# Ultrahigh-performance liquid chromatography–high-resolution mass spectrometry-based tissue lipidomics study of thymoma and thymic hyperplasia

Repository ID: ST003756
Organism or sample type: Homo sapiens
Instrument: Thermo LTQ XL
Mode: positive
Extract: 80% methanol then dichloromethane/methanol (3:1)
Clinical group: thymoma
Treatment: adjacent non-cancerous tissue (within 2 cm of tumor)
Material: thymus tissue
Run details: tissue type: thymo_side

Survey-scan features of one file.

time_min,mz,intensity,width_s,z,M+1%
0.09,102.127,2.8e5,7,-,-
0.18,102.127,2.9e5,6,-,-
0.22,113.107,9.4e4,26,-,-
0.39,102.127,3.3e5,15,-,-
0.43,102.127,3.3e5,6,-,-
0.47,102.127,3.6e5,3,-,-
0.49,102.127,7.4e5,3,-,-
0.49,204.123,1.7e5,3,-,-
0.51,182.103,1.2e5,5,-,-
0.53,104.106,6.9e6,5,1,5
0.53,102.127,2.4e6,4,1,6
0.53,204.123,6.9e5,4,1,3
0.53,118.086,5.3e5,6,1,2
0.53,344.228,4.6e5,6,1,5
0.53,388.254,3.8e5,5,1,5
0.53,137.045,2.5e5,4,-,-
0.53,162.148,1.9e5,4,-,-
0.53,432.279,1.9e5,5,1,4
0.53,114.066,1.8e5,4,-,-
0.53,144.101,1.5e5,4,-,-
0.53,317.240,1.5e5,4,-,-
0.53,106.085,1.4e5,5,-,-
0.53,132.076,1.0e5,5,-,-
0.53,136.061,8.1e4,5,-,-
0.54,130.159,6.0e6,6,1,8
0.54,300.201,3.2e5,6,1,4
0.54,158.964,3.0e5,5,-,-
0.54,162.112,2.8e5,4,-,-
0.54,116.070,2.1e5,7,-,-
0.54,305.156,1.6e5,5,-,-
0.54,261.131,1.5e5,5,-,-
0.54,256.175,1.3e5,6,1,5
0.54,345.271,1.1e5,4,1,9
0.54,373.302,1.0e5,4,-,-
0.56,104.106,4.3e6,4,1,8
0.56,218.211,4.2e6,6,1,11
0.56,102.127,2.3e6,6,1,6
0.56,262.238,2.3e6,6,1,13
0.56,100.075,4.1e5,3,-,-
0.56,306.264,4.0e5,6,1,7
0.56,132.101,3.9e5,5,-,-
0.56,257.222,2.9e5,6,-,-
0.56,275.212,2.4e5,5,1,9
0.56,166.086,1.3e5,6,-,-
0.56,174.938,1.3e5,6,-,-
0.56,289.248,8.4e4,4,-,-
0.57,246.243,4.4e6,5,1,15
0.57,290.269,2.2e6,6,1,15
0.57,273.254,6.8e5,5,1,9
0.57,334.295,3.8e5,5,1,6
0.57,244.191,3.3e5,5,1,5
0.57,250.178,2.3e5,5,-,-
0.57,216.196,2.3e5,5,-,-
0.57,243.207,2.0e5,5,-,-
0.57,259.238,1.7e5,5,1,5
0.57,516.329,1.4e5,4,1,22
0.57,230.175,8.7e4,5,-,-
0.59,544.362,7.9e5,4,1,17
0.59,214.180,5.0e5,6,1,5
0.59,266.152,1.9e5,4,1,6
0.59,425.135,1.9e5,4,-,-
0.59,239.212,1.3e5,5,-,-
0.60,228.196,2.7e6,6,1,12
0.60,404.207,1.3e6,5,1,14
0.60,387.179,7.9e4,5,-,-
0.62,453.167,1.8e6,5,1,19
0.62,437.191,1.2e5,5,1,20
0.62,270.316,1.1e5,5,1,8
0.63,867.370,4.8e5,4,1,38
0.63,192.138,1.1e5,5,-,-
0.63,406.351,7.9e4,6,1,23
0.65,432.238,1.5e7,7,1,26
0.65,318.300,1.2e7,6,1,19
0.65,362.326,2.4e6,6,1,17
0.65,415.211,2.2e6,7,1,19
0.66,274.274,3.2e7,7,1,17
0.66,460.269,9.2e6,8,1,28
0.66,688.478,2.2e6,4,1,28
0.66,846.440,3.5e5,5,1,34
0.66,732.501,1.0e5,4,1,42
0.68,230.248,9.2e5,6,1,11
0.68,644.449,2.0e5,4,1,39
0.68,488.298,1.5e5,9,1,26
0.68,500.275,9.4e4,12,1,30
0.68,256.227,8.9e4,6,-,-
0.68,432.222,8.9e4,7,1,19
0.68,318.290,8.6e4,6,1,21
0.69,286.310,2.4e5,5,1,12
0.69,274.279,1.8e5,7,1,27
0.69,304.299,1.2e5,5,1,12
0.71,518.285,8.9e4,6,1,27
0.72,272.258,6.8e5,5,1,11
0.72,256.263,1.2e5,5,1,8
0.74,390.357,8.4e5,5,1,18
0.75,302.305,8.5e6,6,1,20
0.75,346.331,4.2e6,6,1,22
0.75,616.176,1.8e6,6,1,34
0.78,258.279,3.5e5,6,1,9
0.78,366.299,1.4e5,7,1,13
0.80,296.258,3.0e5,6,1,12
0.80,279.159,2.9e5,6,1,11
0.80,341.316,2.4e5,6,1,11
0.81,368.425,6.7e5,5,1,17
0.81,389.111,4.5e5,4,1,11
0.81,406.137,2.3e5,4,-,-
0.81,400.305,1.8e5,5,1,14
0.81,375.357,1.6e5,4,1,15
0.81,444.331,1.5e5,4,1,11
0.81,270.243,9.3e4,4,1,9
0.81,372.346,7.8e4,5,1,17
0.83,526.292,1.7e6,6,1,26
0.83,544.339,1.3e6,6,1,23
0.83,370.331,2.5e5,6,1,11
0.83,415.388,2.4e5,5,1,11
0.83,356.279,9.4e4,4,-,-
0.84,418.388,3.5e5,5,1,13
0.84,298.274,1.8e5,6,1,11
0.84,413.373,1.8e5,6,1,13
0.84,343.331,1.4e5,6,1,10
0.86,502.293,7.2e6,6,1,29
0.86,520.339,3.0e6,6,1,28
0.86,374.362,2.1e6,5,1,22
0.86,284.331,3.6e5,5,1,13
0.86,300.289,2.4e5,6,1,12
0.86,368.315,2.2e5,6,1,16
0.86,324.289,1.9e5,5,1,11
0.86,334.310,1.5e5,5,1,15
0.86,1003.576,1.4e5,4,1,45
0.87,330.336,5.5e6,5,1,21
0.87,979.575,1.3e5,5,1,53
0.87,350.305,8.5e4,5,1,14
0.87,298.346,8.4e4,5,1,15
0.89,478.292,5.1e6,6,1,25
0.89,528.307,6.5e5,6,1,16
0.89,400.378,6.4e5,6,1,18
0.90,530.346,4.4e6,6,1,35
0.90,502.313,2.5e6,6,1,32
0.90,356.352,1.8e6,6,1,21
0.90,550.445,3.2e5,5,1,25
0.90,286.310,1.6e5,5,1,8
0.90,546.353,1.2e5,5,1,21
0.90,121.122,1.2e5,24,-,-
0.92,480.156,4.6e5,5,1,17
0.92,508.187,2.3e5,4,1,17
0.92,485.288,2.1e5,5,1,15
0.92,463.130,1.8e5,5,1,17
0.94,336.326,9.9e5,6,1,21
0.95,399.394,1.7e6,6,1,23
0.97,352.320,3.2e6,6,1,23
0.97,496.339,2.8e6,7,1,28
0.97,397.378,2.4e6,6,1,25
0.97,530.324,1.3e6,6,1,24
0.98,522.354,1.9e6,7,1,26
0.98,326.305,2.6e5,6,1,13
0.98,424.362,7.8e4,6,1,16
1.00,454.292,3.9e5,7,1,13
1.00,380.336,1.4e5,5,1,12
1.01,480.307,3.1e6,7,1,25
1.01,508.434,2.2e5,4,1,20
1.01,463.377,2.2e5,5,1,11
1.03,402.393,7.2e5,5,1,19
1.03,336.310,2.0e5,5,1,14
1.03,322.273,9.2e4,4,1,12
1.03,350.305,8.7e4,4,-,-
1.04,326.378,3.4e5,5,1,18
1.04,506.322,9.3e4,7,1,17
1.04,438.377,8.6e4,6,1,15
1.06,358.367,2.3e6,6,1,24
1.06,292.284,8.8e4,5,1,7
1.08,280.263,5.5e5,7,1,18
1.08,559.518,1.4e5,6,1,22
1.08,650.437,1.4e5,6,1,21
1.08,429.368,1.3e5,6,1,14
1.08,394.352,7.9e4,6,1,12
1.09,554.175,4.5e5,5,1,42
1.09,582.205,1.7e5,5,1,24
1.09,297.290,8.1e4,6,1,14
1.11,102.127,2.3e5,6,1,5
1.14,399.394,1.3e6,6,1,25
1.14,354.336,1.1e6,6,1,22
1.14,102.127,2.5e5,5,1,4
1.14,336.325,9.8e4,6,-,-
1.18,461.271,8.5e4,6,-,-
1.19,102.127,2.5e5,8,-,-
1.23,431.384,9.5e5,6,1,25
1.25,537.534,1.4e5,4,1,18
1.25,256.263,1.1e5,6,1,7
1.26,524.370,5.3e5,8,1,22
1.28,282.279,1.7e6,9,1,19
1.28,563.550,1.6e6,7,1,38
1.28,299.305,2.8e5,9,1,16
1.30,917.783,9.8e4,4,1,53
1.33,482.323,3.1e5,6,1,17
1.33,304.260,1.4e5,7,1,12
1.35,244.190,1.2e6,6,1,13
1.35,228.196,1.0e6,11,1,14
1.35,408.308,1.0e6,5,1,21
1.35,386.326,3.2e5,6,1,15
1.35,424.281,1.4e5,5,1,11
1.35,691.527,1.3e5,6,1,32
1.35,173.132,9.5e4,6,1,6
1.35,353.265,7.8e4,5,1,12
1.38,432.387,2.3e5,6,-,-
1.41,132.101,9.8e4,17,-,-
1.43,102.127,2.2e5,5,-,-
1.43,460.268,9.4e4,13,1,16
1.45,177.033,1.0e5,8,-,-
1.48,628.194,2.3e5,7,1,50
1.48,334.310,1.4e5,10,1,17
1.50,656.224,1.1e5,5,1,33
1.56,102.127,2.6e5,8,-,-
1.56,118.085,9.0e4,4,-,-
1.63,102.127,2.7e5,10,-,-
1.65,177.033,1.1e5,21,-,-
1.67,102.127,2.5e5,5,-,-
1.67,118.086,8.6e4,7,-,-
1.74,102.127,2.5e5,7,-,-
1.76,118.086,8.7e4,9,-,-
1.82,284.294,1.6e5,8,1,12
1.84,593.597,1.8e5,7,1,35
1.86,310.310,3.7e5,7,1,19
1.86,619.612,2.5e5,7,1,39
1.90,391.283,1.5e5,13,1,21
1.90,132.101,8.7e4,4,-,-
1.91,456.440,1.5e6,9,1,31
1.91,102.127,2.1e5,8,-,-
1.91,436.341,1.4e5,8,1,18
1.95,102.127,2.1e5,4,-,-
1.97,177.033,1.1e5,14,-,-
1.97,381.383,8.6e4,8,1,15
1.99,671.644,2.0e5,5,1,36
1.99,645.628,1.0e5,7,1,27
2.01,336.325,5.6e5,8,1,24
2.02,102.127,1.5e5,8,-,-
2.04,132.101,8.7e4,15,-,-
2.06,741.581,1.5e5,7,1,34
2.06,429.278,7.8e4,10,1,14
2.10,118.086,8.4e4,4,-,-
2.12,102.127,2.2e5,10,-,-
2.12,770.667,1.7e5,10,1,32
2.13,368.424,1.1e5,9,1,14
2.19,102.127,2.4e5,6,-,-
2.19,177.033,1.2e5,12,-,-
2.19,118.085,8.6e4,8,-,-
2.25,102.127,2.7e5,6,-,-
2.25,113.107,8.0e4,5,-,-
2.27,174.160,7.8e4,79,-,-
2.29,177.033,1.2e5,13,-,-
2.31,102.127,2.6e5,6,-,-
2.33,113.107,8.0e4,9,-,-
2.36,538.143,2.2e5,9,1,39
2.40,102.127,2.6e5,6,-,-
2.46,102.127,2.8e5,13,-,-
2.46,177.033,1.2e5,6,-,-
2.50,102.127,2.5e5,5,-,-
2.54,113.107,8.8e4,13,-,-
2.60,118.086,9.7e4,24,-,-
2.60,311.013,8.2e4,91,-,-
2.60,174.160,7.9e4,13,-,-
2.65,102.127,2.8e5,8,-,-
2.65,177.033,1.2e5,23,-,-
2.67,132.101,8.0e4,13,1,5
2.69,102.127,2.7e5,7,-,-
2.69,118.085,9.7e4,5,1,4
2.69,113.107,8.2e4,10,-,-
2.77,102.127,2.8e5,5,-,-
2.83,102.127,2.8e5,8,-,-
2.98,675.676,9.6e6,10,1,49
2.98,338.341,4.7e6,11,1,24
2.98,360.323,2.9e5,7,1,18
2.99,484.471,1.6e6,17,1,31
2.99,355.368,7.3e5,11,1,21
2.99,697.656,1.9e5,7,1,36
2.99,735.654,1.6e5,8,1,38
3.06,383.399,1.9e5,17,1,17
3.09,132.101,9.0e4,18,-,-
3.12,102.127,1.9e5,6,-,-
3.20,102.127,2.5e5,7,-,-
3.20,132.101,8.7e4,9,-,-
3.24,102.127,2.7e5,5,-,-
3.27,177.033,1.2e5,14,1,4
3.27,132.101,8.8e4,7,-,-
3.31,113.107,8.3e4,9,1,6
3.41,102.127,2.8e5,8,-,-
3.50,102.127,2.6e5,5,-,-
3.54,102.127,2.9e5,6,-,-
3.56,177.033,1.2e5,21,-,-
3.64,102.127,2.9e5,6,-,-
3.74,102.127,2.9e5,9,-,-
3.74,612.162,2.4e5,14,1,49
3.76,177.033,1.1e5,8,-,-
3.76,113.107,8.8e4,8,-,-
3.81,556.528,1.0e5,9,1,25
3.83,102.127,2.9e5,10,-,-
3.91,102.127,2.8e5,5,-,-
3.91,118.086,8.3e4,9,-,-
3.93,177.033,1.2e5,12,-,-
3.95,113.107,8.7e4,12,-,-
4.01,174.160,8.1e4,28,-,-
4.03,102.127,3.0e5,12,-,-
4.03,118.086,9.6e4,19,-,-
4.03,113.107,7.9e4,7,-,-
4.05,698.498,1.7e5,8,1,37
4.12,102.127,2.8e5,6,-,-
4.16,177.033,1.1e5,12,-,-
4.18,448.389,1.3e5,9,1,21
4.20,556.528,6.5e5,9,1,34
4.20,492.439,1.3e5,12,1,22
4.20,391.283,1.2e5,18,1,16
4.22,429.372,1.6e6,9,1,32
4.22,447.382,1.6e5,9,-,-
4.23,102.127,2.2e5,5,-,-
4.29,431.351,7.8e5,8,1,33
4.31,476.409,1.1e6,9,1,33
4.31,102.127,2.7e5,10,-,-
4.31,177.033,1.1e5,18,-,-
4.31,504.439,8.2e4,7,1,20
4.33,118.086,9.2e4,18,-,-
4.45,121.122,9.5e4,26,-,-
4.47,512.502,9.8e6,10,1,36
4.50,102.127,3.2e5,14,-,-
4.53,132.101,9.0e4,46,-,-
4.55,145.169,7.7e4,40,-,-
4.57,102.127,3.2e5,7,-,-
4.59,538.518,2.3e5,10,1,34
4.60,462.145,3.1e5,12,1,31
4.68,102.127,3.3e5,8,-,-
4.68,118.086,9.3e4,7,-,-
4.68,132.101,8.3e4,10,-,-
4.68,113.107,7.7e4,10,-,-
4.77,177.033,1.1e5,17,-,-
4.77,145.169,7.9e4,15,-,-
4.79,436.341,1.1e5,82,1,18
4.83,544.456,1.4e5,8,1,23
4.87,177.033,1.1e5,8,-,-
4.89,102.127,3.4e5,13,-,-
4.89,132.101,8.6e4,15,-,-
4.92,174.160,8.9e4,50,-,-
4.94,686.181,1.1e5,16,1,43
4.98,121.122,7.7e4,8,-,-
5.12,102.127,3.5e5,5,-,-
5.12,584.560,1.2e5,8,1,26
5.12,145.169,8.1e4,14,-,-
5.17,118.086,9.9e4,34,-,-
5.19,132.101,8.9e4,32,-,-
5.25,121.122,8.3e4,13,-,-
5.25,113.107,7.7e4,20,-,-
5.27,174.160,8.5e4,15,-,-
5.30,102.127,3.2e5,6,-,-
5.34,102.127,3.3e5,7,-,-
5.44,118.086,1.0e5,8,-,-
5.44,369.351,7.9e4,6,1,18
5.46,102.127,3.3e5,9,-,-
5.48,536.502,3.1e5,9,1,30
5.48,730.537,9.0e4,8,1,32
5.49,102.127,3.5e5,5,1,7
5.49,177.033,1.4e5,25,-,-
5.55,177.033,1.5e5,13,1,3
5.55,311.013,1.5e5,18,1,4
5.57,102.127,3.6e5,7,1,7
5.57,118.086,1.0e5,5,-,-
5.57,250.956,8.9e4,25,-,-
5.57,145.169,7.8e4,26,-,-
5.58,121.122,9.5e4,14,-,-
5.60,806.569,3.0e5,11,1,47
5.62,584.560,5.1e5,10,1,34
5.65,756.553,1.6e5,14,1,33
5.65,118.086,1.0e5,17,-,-
5.65,132.101,8.4e4,4,-,-
5.67,121.122,9.4e4,12,-,-
5.74,102.127,3.3e5,8,-,-
5.74,689.558,1.4e5,8,1,30
5.74,369.351,9.0e4,9,1,15
5.80,118.086,9.2e4,9,-,-
5.86,102.127,3.0e5,4,-,-
5.87,782.569,3.1e5,10,1,40
5.94,540.534,8.0e6,11,1,37
5.94,132.101,8.6e4,18,-,-
5.96,118.086,9.4e4,9,-,-
6.00,121.122,1.0e5,20,-,-
6.06,102.127,3.3e5,19,-,-
6.13,536.165,2.5e6,13,1,51
6.17,118.086,9.4e4,16,-,-
6.19,102.127,3.4e5,10,-,-
6.20,240.268,7.7e4,10,1,9
6.22,177.033,1.1e5,8,-,-
6.24,102.127,3.3e5,9,-,-
6.30,102.127,3.2e5,3,-,-
6.33,806.569,4.9e5,11,1,49
6.35,174.160,8.6e4,17,-,-
6.37,118.086,9.6e4,6,-,-
6.39,102.127,3.4e5,4,-,-
6.39,177.033,1.2e5,14,-,-
6.45,121.122,9.1e4,14,-,-
6.45,113.107,7.7e4,13,-,-
6.46,118.086,1.0e5,7,-,-
6.46,132.101,8.7e4,32,-,-
6.48,102.127,3.5e5,9,-,-
6.48,174.160,8.9e4,9,-,-
6.54,102.127,3.2e5,6,-,-
